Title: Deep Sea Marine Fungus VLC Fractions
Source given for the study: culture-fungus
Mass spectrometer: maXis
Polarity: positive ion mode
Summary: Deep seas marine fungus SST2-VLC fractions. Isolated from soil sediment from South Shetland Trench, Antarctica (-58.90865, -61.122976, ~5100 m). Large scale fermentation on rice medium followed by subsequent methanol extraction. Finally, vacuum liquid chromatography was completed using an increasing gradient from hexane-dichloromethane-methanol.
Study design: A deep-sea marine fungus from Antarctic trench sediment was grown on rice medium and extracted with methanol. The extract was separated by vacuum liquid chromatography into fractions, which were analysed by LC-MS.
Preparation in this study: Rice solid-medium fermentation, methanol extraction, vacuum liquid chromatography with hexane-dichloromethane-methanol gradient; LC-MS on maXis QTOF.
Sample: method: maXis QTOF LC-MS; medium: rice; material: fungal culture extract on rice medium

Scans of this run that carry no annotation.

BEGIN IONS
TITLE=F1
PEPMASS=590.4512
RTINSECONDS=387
590.4507 100
324.3250 42
208.0598 15
588.3100 14
250.1066 13
325.3287 10
586.3269 4
179.0337 3
426.2574 3
586.4206 2
181.0488 2
588.4357 2
209.0632 2
587.3294 2
END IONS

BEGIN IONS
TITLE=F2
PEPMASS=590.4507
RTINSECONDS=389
590.4508 100
208.0599 34
236.0911 30
324.3252 16
588.3098 7
250.1062 4
179.0337 4
586.3262 4
237.0944 3
209.0632 3
325.3280 3
587.3300 2
338.3404 1
426.2574 1
END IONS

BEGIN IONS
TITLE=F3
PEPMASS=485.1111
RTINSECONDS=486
485.1113 100
283.1736 4
120.9866 3
133.0854 2
184.8880 1
299.0800 1
223.0618 1
481.3257 1
177.1132 1
483.3659 1
299.0616 1
357.0673 1
413.2644 1
284.1794 1
END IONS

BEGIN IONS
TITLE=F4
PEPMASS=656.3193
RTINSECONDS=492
222.0756 100
337.2727 15
223.0795 14
240.0862 13
179.0334 13
220.0599 5
338.2763 4
END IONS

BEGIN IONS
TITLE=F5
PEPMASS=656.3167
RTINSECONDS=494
222.0757 100
240.0865 16
179.0336 13
337.2731 12
223.0791 11
220.0600 4
END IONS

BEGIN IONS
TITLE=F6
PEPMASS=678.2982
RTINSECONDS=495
678.2994 100
222.0755 51
244.0574 25
607.3300 8
223.0788 7
179.0332 5
676.2831 5
457.2315 4
342.0337 4
245.0612 3
120.9872 3
95.0855 2
151.0373 2
608.3340 2
END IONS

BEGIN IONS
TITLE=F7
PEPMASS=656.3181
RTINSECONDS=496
222.0755 100
240.0864 14
337.2732 11
223.0791 11
179.0333 10
220.0596 3
END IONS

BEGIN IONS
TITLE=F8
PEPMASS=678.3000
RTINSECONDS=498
678.2992 100
222.0755 51
244.0578 26
607.3311 8
179.0332 6
342.0346 5
676.2813 4
457.2318 4
120.9867 3
608.3339 3
184.8887 3
223.0798 2
245.0594 2
660.2911 2
END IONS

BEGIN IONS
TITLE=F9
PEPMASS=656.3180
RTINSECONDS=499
222.0756 100
240.0866 14
179.0331 12
337.2727 11
223.0791 10
220.0601 4
120.9868 3
END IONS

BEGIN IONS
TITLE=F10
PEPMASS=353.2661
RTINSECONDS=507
353.2655 100
304.2602 13
120.9868 12
350.2653 10
351.2513 6
305.2635 5
158.9632 4
184.8873 3
154.1227 2
305.2452 1
286.9730 1
151.0944 1
218.9834 1
351.1609 1
END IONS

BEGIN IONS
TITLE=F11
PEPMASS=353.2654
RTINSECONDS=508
353.2657 100
304.2608 17
120.9865 16
350.2662 10
158.9634 8
351.2499 8
305.2623 8
351.2696 6
243.8960 2
351.1559 2
286.9722 2
241.0193 1
184.8857 1
295.0011 1
END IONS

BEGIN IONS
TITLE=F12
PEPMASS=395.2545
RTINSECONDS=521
120.9868 100
155.0096 12
149.0225 11
128.0699 10
195.1225 8
393.2611 7
256.9632 7
184.8892 6
98.9843 6
378.3038 6
158.9643 6
348.2507 5
251.0461 5
211.0029 4
END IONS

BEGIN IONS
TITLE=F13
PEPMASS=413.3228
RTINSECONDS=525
413.3224 100
273.0277 12
120.9869 4
274.0309 1
184.8884 1
301.1393 1
107.9639 1
129.9858 1
114.0540 1
158.9636 1
353.2304 1
410.2896 1
280.9583 1
383.7020 1
END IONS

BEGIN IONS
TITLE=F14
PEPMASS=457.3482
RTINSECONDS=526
457.3487 100
413.1844 18
120.9868 15
414.1867 7
455.2129 5
184.8889 5
413.2656 4
256.9608 3
273.0295 3
455.1914 2
436.3713 2
438.2024 2
414.2711 2
124.9369 2
END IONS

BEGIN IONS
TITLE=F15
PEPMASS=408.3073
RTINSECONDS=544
250.1770 100
406.3280 82
360.3230 52
120.9867 32
236.1611 28
129.9866 28
184.8889 20
136.9602 20
405.1721 19
266.1717 19
406.2910 18
178.1207 18
361.3272 18
405.2962 17
END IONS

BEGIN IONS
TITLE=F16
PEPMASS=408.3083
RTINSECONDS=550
250.1776 100
406.3288 82
360.3218 67
236.1621 52
120.9868 45
361.3262 21
266.1729 20
136.9613 19
222.9119 19
150.0884 19
339.1567 17
158.9632 16
206.1515 16
192.1353 15
END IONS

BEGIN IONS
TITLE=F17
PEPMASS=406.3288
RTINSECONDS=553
406.3280 100
360.3224 65
361.3263 12
120.9868 3
250.1770 3
222.9121 2
END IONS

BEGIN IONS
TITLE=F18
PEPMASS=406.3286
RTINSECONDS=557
406.3281 100
360.3226 54
361.3256 14
222.9123 2
120.9862 2
158.9629 2
136.9606 2
362.3288 2
END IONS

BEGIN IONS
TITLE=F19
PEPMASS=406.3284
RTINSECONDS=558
406.3281 100
360.3225 58
361.3256 11
120.9868 3
129.9863 3
222.9118 3
362.3282 2
END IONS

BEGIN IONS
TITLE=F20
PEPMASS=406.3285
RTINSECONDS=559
406.3280 100
360.3229 60
361.3260 12
120.9867 3
158.9638 2
129.9869 2
222.9112 2
135.0024 2
136.9612 2
END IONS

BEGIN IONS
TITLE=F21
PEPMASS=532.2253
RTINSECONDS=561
358.3073 100
532.2242 53
120.9866 52
359.3099 27
360.3222 22
529.3685 21
256.9617 19
404.3133 12
529.4052 12
361.3253 8
376.3167 6
184.8890 6
530.3723 5
158.9643 5
END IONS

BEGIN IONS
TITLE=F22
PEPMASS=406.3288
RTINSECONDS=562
406.3285 100
360.3231 58
361.3261 14
120.9863 4
129.9870 3
222.9120 3
158.9638 2
135.0020 2
184.8896 2
195.1233 2
END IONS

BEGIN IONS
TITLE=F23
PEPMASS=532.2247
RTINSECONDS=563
358.3080 100
120.9868 83
532.2243 45
256.9614 29
360.3226 29
359.3110 25
529.3705 18
529.4049 18
184.8891 12
404.3101 10
530.3715 8
376.3180 6
361.3257 6
324.9482 6
END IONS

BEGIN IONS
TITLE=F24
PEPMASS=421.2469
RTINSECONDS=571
120.9870 100
309.1219 55
196.9971 44
421.2464 38
286.9739 17
158.9635 13
218.9847 11
226.9501 10
216.9226 9
198.0005 8
184.8891 7
310.1257 6
148.9814 5
282.8854 4
END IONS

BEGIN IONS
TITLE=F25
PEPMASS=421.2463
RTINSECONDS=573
120.9867 100
309.1215 33
196.9971 29
421.2474 24
286.9713 19
218.9848 11
216.9225 11
158.9639 10
310.1259 7
129.9871 6
184.8885 6
282.8847 5
149.0233 4
198.0002 4
END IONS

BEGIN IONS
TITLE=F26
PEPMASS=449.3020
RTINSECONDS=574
392.2305 100
393.2375 93
449.3009 83
120.9866 80
447.2859 59
337.1761 35
445.3276 18
394.2408 17
377.2079 14
256.9617 14
158.9641 12
385.2369 11
446.3315 11
386.2375 10
END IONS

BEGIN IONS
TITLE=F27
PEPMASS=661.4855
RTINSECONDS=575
661.4838 100
120.9866 33
256.9612 7
286.9737 5
316.9826 5
222.0760 4
184.8886 4
392.9364 4
657.5319 3
658.5329 3
640.5038 2
324.9474 2
325.9816 2
460.9207 1
END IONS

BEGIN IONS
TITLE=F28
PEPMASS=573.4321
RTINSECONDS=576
573.4323 100
120.9866 10
184.8884 3
286.9712 3
410.3237 3
552.4548 2
158.9639 2
569.4813 2
571.5014 1
135.0016 1
316.9834 1
185.8899 1
274.9040 1
107.9670 1
END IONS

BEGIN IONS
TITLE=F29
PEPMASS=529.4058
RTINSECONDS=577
529.4058 100
120.9867 29
256.9614 17
358.3065 4
184.8888 4
226.9515 2
158.9632 2
508.4263 2
129.9860 1
527.3882 1
526.5342 1
324.9478 1
437.2020 1
360.3248 1
END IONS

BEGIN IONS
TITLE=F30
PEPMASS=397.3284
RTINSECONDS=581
397.3280 100
120.9866 8
158.9632 3
394.2556 3
184.8874 2
395.2573 2
135.0031 2
107.9658 1
394.2965 1
395.3100 1
348.2504 1
121.9907 1
128.9515 1
349.2557 1
END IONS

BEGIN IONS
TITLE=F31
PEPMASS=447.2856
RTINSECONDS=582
447.2862 100
120.9868 30
158.9638 11
445.3274 9
107.9656 8
392.2309 6
443.3307 5
175.0335 5
174.9377 4
444.3359 4
243.9402 4
184.8885 4
226.9515 3
242.9240 3
END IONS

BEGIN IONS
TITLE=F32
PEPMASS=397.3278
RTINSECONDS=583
397.3278 100
120.9871 18
394.2550 5
184.8875 4
158.9623 4
121.9889 3
129.9865 3
301.1407 3
395.2592 3
123.9399 3
135.0029 3
136.9603 3
190.8998 2
219.1731 2
END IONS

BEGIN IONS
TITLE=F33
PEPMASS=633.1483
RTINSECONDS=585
633.1481 100
120.9866 6
226.9502 2
630.5939 2
184.8881 2
158.9624 2
631.4370 2
362.9263 1
286.9724 1
223.0618 1
295.9724 1
356.0695 1
256.9607 1
631.4746 1
END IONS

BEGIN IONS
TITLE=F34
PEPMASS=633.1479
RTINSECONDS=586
633.1483 100
120.9867 13
226.9508 4
630.5942 3
184.8884 3
631.4750 3
256.9613 3
158.9635 2
362.9252 2
631.1098 2
372.1000 2
294.9376 2
427.2083 2
286.9725 2
END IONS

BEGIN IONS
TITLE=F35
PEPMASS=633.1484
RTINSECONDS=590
633.1483 100
120.9870 30
226.9515 12
631.4742 10
630.5927 9
631.4375 8
184.8886 8
294.9385 7
362.9258 7
158.9637 6
629.2728 6
286.9722 6
631.1126 6
630.2723 5
END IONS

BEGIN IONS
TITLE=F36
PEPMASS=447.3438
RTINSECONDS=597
447.3430 100
120.9871 18
158.9640 6
443.3347 5
444.3353 5
184.8881 5
226.9514 4
369.2960 4
256.9614 4
242.9244 3
107.9664 3
106.9498 3
174.9370 3
445.3278 2
END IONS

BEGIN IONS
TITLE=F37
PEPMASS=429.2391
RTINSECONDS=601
158.9636 100
226.9511 89
429.2393 39
120.9874 27
427.3011 17
294.9380 11
427.2442 10
425.3232 9
427.2086 6
427.3375 5
227.9547 4
309.2754 4
311.2969 4
426.3751 3
END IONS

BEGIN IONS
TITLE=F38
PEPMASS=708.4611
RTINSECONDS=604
708.4616 100
705.1300 48
120.9868 40
706.1317 30
705.9832 26
706.4841 17
133.0852 9
286.9722 7
184.8887 6
697.4686 6
256.9623 6
136.9603 6
135.0023 5
158.9642 3
END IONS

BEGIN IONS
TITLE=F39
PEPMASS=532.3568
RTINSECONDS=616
532.3571 100
120.9867 58
256.9620 38
226.9512 7
184.8880 6
133.0855 5
158.9636 5
529.3690 3
294.9378 3
144.0761 3
529.4418 3
188.1051 3
166.0893 2
358.3067 2
END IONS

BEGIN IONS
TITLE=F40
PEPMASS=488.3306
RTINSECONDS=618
488.3309 100
120.9867 37
286.9718 20
216.9223 7
226.9515 6
485.3429 5
256.9627 5
158.9635 4
133.0854 3
184.8895 3
485.3817 2
294.9389 1
295.9730 1
129.9874 1
END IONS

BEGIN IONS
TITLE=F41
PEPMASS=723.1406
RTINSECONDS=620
723.1410 100
120.9868 35
286.9720 7
316.9820 5
256.9613 4
158.9637 3
520.9456 2
226.9519 2
450.8973 2
184.8887 2
136.9606 2
588.3091 2
216.9222 1
452.9574 1
END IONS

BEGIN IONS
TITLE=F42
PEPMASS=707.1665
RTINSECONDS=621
707.1672 100
120.9866 58
705.1295 30
703.4940 17
158.9637 15
226.9509 13
430.9126 12
256.9617 10
362.9253 10
286.9717 9
294.9387 8
704.4986 6
295.9726 5
129.9864 5
END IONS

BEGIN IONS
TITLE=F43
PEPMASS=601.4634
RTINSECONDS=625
601.4631 100
120.9868 13
256.9621 7
226.9512 4
598.3952 3
286.9711 2
598.8993 2
158.9637 2
599.4485 1
184.8880 1
599.4025 1
580.4855 1
392.9365 1
257.9657 1
END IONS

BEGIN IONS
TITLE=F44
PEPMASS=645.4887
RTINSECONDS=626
645.4894 100
120.9870 25
286.9727 6
256.9616 4
316.9838 3
641.5354 2
642.4271 2
226.9519 2
135.0029 2
136.9608 2
643.4749 1
642.9227 1
129.9871 1
121.9897 1
END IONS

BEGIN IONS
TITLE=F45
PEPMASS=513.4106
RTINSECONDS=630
513.4109 100
511.3958 13
120.9870 9
510.3441 5
242.9244 5
443.3086 4
226.9516 3
510.8458 3
158.9639 2
106.9503 2
286.9729 2
256.9616 2
184.8878 1
511.3192 1
END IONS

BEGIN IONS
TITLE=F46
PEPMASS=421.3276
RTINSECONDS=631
421.3277 100
120.9867 61
286.9725 14
216.9223 7
158.9630 6
226.9512 5
218.9848 4
256.9626 3
129.9866 3
216.9676 2
188.9727 2
148.9817 2
184.8878 2
END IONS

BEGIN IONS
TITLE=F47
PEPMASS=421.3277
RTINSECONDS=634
120.9868 100
421.3281 86
286.9724 21
216.9222 12
158.9639 10
226.9514 10
218.9843 8
218.9201 5
129.9863 4
148.9815 4
256.9610 4
END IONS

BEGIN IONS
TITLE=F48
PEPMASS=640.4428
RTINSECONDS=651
640.4432 100
120.9865 78
295.9735 21
286.9718 14
129.9867 13
256.9618 13
226.9510 9
298.9720 8
162.9969 7
136.9601 7
265.9609 6
300.9871 6
316.9818 5
173.1539 5
END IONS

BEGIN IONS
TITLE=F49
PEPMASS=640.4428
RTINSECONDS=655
640.4424 100
120.9867 36
295.9719 9
256.9623 7
265.9608 6
129.9865 6
135.0025 6
286.9732 5
173.1525 5
298.9724 4
158.9640 4
162.9974 3
115.1114 3
226.9504 3
END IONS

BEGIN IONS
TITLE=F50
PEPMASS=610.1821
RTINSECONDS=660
355.0693 100
610.1823 54
120.9869 40
356.0701 35
299.0609 19
357.0685 18
129.9868 18
149.0445 17
281.0506 17
239.0937 17
285.0089 16
266.9984 16
265.9612 16
147.0647 13
END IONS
